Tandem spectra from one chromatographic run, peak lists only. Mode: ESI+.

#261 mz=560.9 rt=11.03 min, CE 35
425.0	100
159.0	64
466.8	61
543.0	60
447.1	60
445.9	56
503.9	21
551.8	21
541.8	14
470.7	13
365.0	11
464.9	11
423.8	9
444.0	9
473.4	9
439.7	9
309.9	9
540.0	8
544.4	7
448.1	7
309.3	6
403.3	6
499.3	5
528.7	5
242.0	5
406.1	4
515.3	4
276.0	4

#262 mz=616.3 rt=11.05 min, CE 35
390.3	100
598.3	22
599.5	17
501.9	12
572.3	12
442.3	11
373.2	11
538.7	7
276.4	7
424.1	7
323.4	6
379.3	6
414.3	5
539.4	5
267.2	5
520.9	4
503.2	4
329.3	4
480.1	4
563.9	4
590.0	4
425.4	4
519.6	3
581.3	3
487.0	3

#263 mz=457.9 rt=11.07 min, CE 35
159.0	100
439.9	63
440.9	62
344.0	52
364.0	32
322.1	31
321.3	27
343.0	26
430.2	15
362.0	13
442.2	13
363.3	11
413.8	10
438.9	10
277.9	9
369.2	8
191.6	7
437.2	7
360.3	7
159.8	6
303.2	5
366.0	5
402.2	5
398.3	4
271.9	4
397.1	4
329.2	4
325.0	3

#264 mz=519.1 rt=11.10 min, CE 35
281.1	100
503.2	39
500.9	16
425.1	11
405.1	10
415.1	9
502.4	8
477.4	8
501.5	8
383.0	8
500.3	8
299.1	6
519.0	6
422.8	5
442.6	4
390.6	4
320.1	3

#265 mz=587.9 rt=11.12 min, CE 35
571.0	100
570.3	44
587.8	34
474.0	31
569.0	17
473.1	17
450.9	16
545.0	14
577.4	11
493.0	10
456.9	9
452.2	7
492.2	7
543.7	7
462.4	7
378.5	6
490.4	4
540.3	4
480.3	3
494.1	3
557.5	3
429.7	3

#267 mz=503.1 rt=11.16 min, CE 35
281.1	100
415.1	25
341.1	12
298.6	8
221.1	7
265.1	4
388.9	4

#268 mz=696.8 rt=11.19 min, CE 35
561.0	100
679.4	9
678.4	8
583.1	4

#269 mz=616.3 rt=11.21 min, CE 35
390.3	100
598.3	50
599.4	21
373.2	17
424.3	13
572.5	11
397.1	9
442.4	9
502.1	8
564.5	8
580.8	7
311.5	7
328.7	7
546.4	6
346.4	6
519.7	5
396.4	5
537.5	5
554.3	5
538.4	5
355.4	5
581.6	5
360.3	4
363.1	4
571.4	4
574.8	4
520.7	4
259.2	4

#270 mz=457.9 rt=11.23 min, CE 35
159.0	100
440.0	60
344.1	48
322.0	37
364.1	28
363.1	24
439.2	22
413.3	15
457.9	14
417.1	12
362.2	11
360.9	11
441.0	10
380.1	9
397.9	9
343.0	9
341.0	7
320.9	7
443.0	6
411.5	6
414.1	6
246.9	5
290.8	5
156.2	5
304.1	4
288.6	3
299.9	3
327.1	3

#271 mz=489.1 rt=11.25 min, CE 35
401.1	100
352.9	5
375.0	4
471.2	4

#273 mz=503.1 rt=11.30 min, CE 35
281.1	100
415.1	26
341.2	11
221.2	7
298.7	5
484.7	4
265.1	3

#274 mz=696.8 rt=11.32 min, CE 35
560.9	100
678.6	10
679.5	8
582.9	5

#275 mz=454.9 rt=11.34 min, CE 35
436.8	100
360.9	43
436.1	38
318.9	25
340.9	21
437.8	20
419.0	17
392.4	15
336.8	12
411.1	10
340.0	10
454.6	9
410.2	8
360.1	8
438.6	7
285.2	6
324.0	6
317.7	5
415.7	5
328.8	5
215.0	4
224.3	4
327.2	4
379.3	3
394.3	3
428.8	3
439.5	3
301.0	3

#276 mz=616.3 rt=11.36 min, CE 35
390.3	100
598.4	31
502.1	26
599.1	19
373.2	15
442.3	15
521.7	14
424.2	11
480.0	8
572.4	8
606.9	6
571.6	6
414.6	5
564.3	5
565.4	5
481.0	5
501.1	4
379.2	4
519.3	4
574.6	4
276.3	4
538.4	4
338.4	4
582.4	4
579.0	4
325.5	4
361.2	4
539.4	4

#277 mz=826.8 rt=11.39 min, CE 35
691.1	100
690.2	88
733.1	24
689.3	18
808.8	17
561.1	17
544.9	10
732.3	9
707.9	9
430.9	4
809.7	4
807.9	4
791.5	4
783.5	3

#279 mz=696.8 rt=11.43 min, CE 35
561.0	100
582.9	5
678.8	4
679.6	4

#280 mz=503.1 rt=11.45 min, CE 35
281.1	100
415.2	29
341.0	11
298.6	10
221.1	6
265.0	4
485.0	4

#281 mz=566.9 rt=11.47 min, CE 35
431.0	100
453.0	17
549.0	14
548.1	4

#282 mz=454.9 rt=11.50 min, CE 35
436.9	100
361.1	23
454.8	22
435.8	18
319.1	14
340.6	13
360.2	13
418.9	9
417.0	8
399.0	6
189.1	6
318.2	6
434.3	4
394.4	3

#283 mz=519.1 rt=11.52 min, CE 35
281.0	100
503.0	71
500.9	68
501.9	31
405.0	25
404.2	19
298.8	18
477.5	17
383.1	14
425.2	13
253.0	8
519.2	8
415.0	7
472.9	7
387.1	6
341.1	6
422.2	5
297.7	5
458.3	4
236.3	4
423.1	4
457.5	3
431.2	3

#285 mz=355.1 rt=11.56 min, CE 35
267.0	100
285.0	17
339.0	5

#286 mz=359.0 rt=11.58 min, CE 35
341.1	100
270.1	29
269.1	20
271.0	12
327.0	9
268.2	8
287.9	6
342.1	5
343.1	5
287.0	4
358.8	3

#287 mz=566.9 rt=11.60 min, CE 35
431.0	100
453.1	18
549.0	10
473.0	4
452.2	3

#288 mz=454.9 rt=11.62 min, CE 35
437.2	100
436.3	77
361.1	48
341.1	37
318.9	32
323.5	18
381.9	13
340.1	12
435.0	10
298.3	8
419.1	8
455.2	7
318.0	6
359.7	6
437.9	5
289.0	5
270.0	5
249.3	5
411.1	5
189.1	4
418.2	4
353.3	4
394.4	3
393.1	3
321.3	3

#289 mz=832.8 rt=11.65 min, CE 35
696.8	100
738.8	21
561.0	16
424.9	12
696.0	7
719.0	6
431.0	5
814.2	4
718.0	4
814.9	4

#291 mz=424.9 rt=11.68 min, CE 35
158.9	100
407.1	13
331.0	12
408.3	4
405.9	3

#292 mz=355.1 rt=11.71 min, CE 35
267.0	100
284.9	18
339.0	4

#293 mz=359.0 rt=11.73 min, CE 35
341.0	100
270.0	29
269.0	16
268.1	11
271.0	10
327.0	9
286.9	7
358.8	6
343.1	5
288.1	5

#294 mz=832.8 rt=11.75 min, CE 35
696.8	100
738.9	15
561.0	12
719.0	10
424.9	8
431.1	7

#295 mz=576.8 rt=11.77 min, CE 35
559.1	100
463.0	89
483.1	70
355.0	65
557.8	61
462.1	59
482.3	55
221.0	42
281.2	42
441.0	42
401.1	24
415.0	22
576.8	19
567.9	18
540.9	17
560.0	16
489.1	16
446.2	15
480.0	15
531.6	13
439.3	12
564.3	11
483.9	11
445.3	10
298.8	9
249.1	9
517.0	8
449.9	8

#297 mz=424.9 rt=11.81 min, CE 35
159.0	100
407.0	13
330.9	12
408.2	5
405.9	5

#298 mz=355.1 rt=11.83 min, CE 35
267.0	100
284.9	18
339.2	4

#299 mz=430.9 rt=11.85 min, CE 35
159.0	100
342.1	75
343.2	47
341.1	25
295.0	16
321.0	13
317.1	12
359.8	10
412.9	9
337.1	8
318.9	8
359.0	6
208.9	5
411.9	4
316.2	3
360.7	3

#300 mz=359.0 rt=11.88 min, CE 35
341.0	100
270.0	32
269.1	17
271.1	12
327.1	8
268.1	8
288.0	6
343.2	5

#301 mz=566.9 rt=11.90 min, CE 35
431.0	100
452.9	22
548.9	13
472.9	5
548.1	4
451.9	3

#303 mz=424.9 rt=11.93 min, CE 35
159.0	100
331.0	17
407.1	11
406.2	4
408.3	4

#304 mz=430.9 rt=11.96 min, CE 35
159.0	100
342.0	85
343.2	49
341.0	29
295.0	17
321.0	17
317.0	13
337.0	9
319.0	8
413.0	7
359.7	6
358.7	6
334.9	6
208.9	6
360.7	5
412.2	4

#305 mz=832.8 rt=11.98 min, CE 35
696.8	100
738.9	18
561.0	13
425.0	10
718.9	7
431.0	5
814.9	4
717.9	3

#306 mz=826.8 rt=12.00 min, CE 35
690.9	100
689.8	12
733.0	10
711.8	8
708.4	7
707.7	5
713.0	5
560.9	4
808.8	4
807.8	4
544.9	4
597.1	3
709.1	3

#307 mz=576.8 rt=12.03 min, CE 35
559.1	100
462.9	79
482.9	78
557.8	55
441.0	46
461.9	45
355.1	38
221.2	29
281.1	25
440.0	23
481.8	18
567.5	15
480.7	14
517.1	14
532.5	12
480.0	11
500.7	11
415.2	11
304.0	7
447.2	7
445.9	6
489.1	6
533.2	5
267.1	5
460.9	5
401.1	5
545.8	5
502.5	5

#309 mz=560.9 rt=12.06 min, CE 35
467.0	100
159.0	95
425.0	92
543.0	54
446.9	45
466.4	36
542.0	23
424.4	21
446.0	16
464.8	8
560.9	7
539.5	7
442.0	5
541.4	5
496.4	4
525.2	3

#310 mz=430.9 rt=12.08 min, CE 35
158.9	100
342.1	77
343.0	42
341.1	30
320.8	15
294.9	14
359.5	12
413.0	10
317.0	9
337.1	7
319.1	7
334.8	5
360.7	4
358.2	4
209.1	4
411.9	4

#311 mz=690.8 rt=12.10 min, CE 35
596.9	100
576.9	16
673.0	16
672.0	14
555.1	12
575.8	11
614.6	11
571.9	8
554.4	7
613.8	5
572.8	5
502.9	4
631.3	4

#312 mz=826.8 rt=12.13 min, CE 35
690.9	100
690.0	18
732.9	13
708.4	10
712.0	7
713.0	6
544.9	5
707.8	5
560.9	4
808.7	3
826.8	3
807.8	3

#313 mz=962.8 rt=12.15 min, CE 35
826.9	100
868.8	4
690.9	4

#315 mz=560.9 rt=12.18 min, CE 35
466.9	100
425.0	72
159.0	70
542.8	61
447.0	43
541.8	18
424.2	11
445.9	8
484.1	8
560.6	7
543.6	5
485.0	4
539.9	4
464.3	4
441.0	4

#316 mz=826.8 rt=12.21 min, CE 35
691.1	100
690.4	51
732.7	26
712.9	9
707.8	8
561.0	8
544.8	8
708.6	7
711.9	6
808.5	5
730.4	3

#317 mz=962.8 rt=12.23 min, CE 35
826.8	100
826.1	9
868.8	4

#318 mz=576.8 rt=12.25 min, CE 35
558.9	100
463.0	91
483.0	52
557.9	45
461.9	28
415.3	28
355.1	27
441.1	25
559.9	25
576.8	19
480.2	16
482.1	13
221.2	12
440.4	11
488.8	11
480.9	11
541.2	10
467.1	9
401.0	9
281.1	9
517.1	8
499.6	8
267.0	8
547.6	6
404.1	6
501.0	6
463.7	5
546.1	5

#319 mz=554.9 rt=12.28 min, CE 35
461.0	100
537.0	40
441.0	36
418.8	16
439.9	15
478.1	13
535.9	12
478.8	7
477.4	6
480.7	5
554.9	4
517.9	4
538.0	4
457.7	4
523.4	3
546.4	3
470.1	3

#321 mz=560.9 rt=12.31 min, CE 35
467.0	100
424.9	83
542.9	78
158.9	69
447.1	45
541.8	28
560.8	13
446.1	11
465.6	8
485.0	7
487.9	6
525.0	6
339.3	5
520.0	5
484.0	5
523.0	4
464.6	4
503.6	4
516.4	4
221.0	3
498.9	3
500.6	3

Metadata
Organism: Homo sapiens
Acquired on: Thermo LTQ XL
Material: sweat
Method: gel loaded with 2ug_Protein
Fraction: gel slice J
Treatment: exercise on treadmill
This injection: chromatography: Reversed phase; Easy-Spray PepMap 50µm x 150µm, 100Å, 2µm
Project: The in-gel proteomic characterization of exercise-induced sweat - (part III)
Accession: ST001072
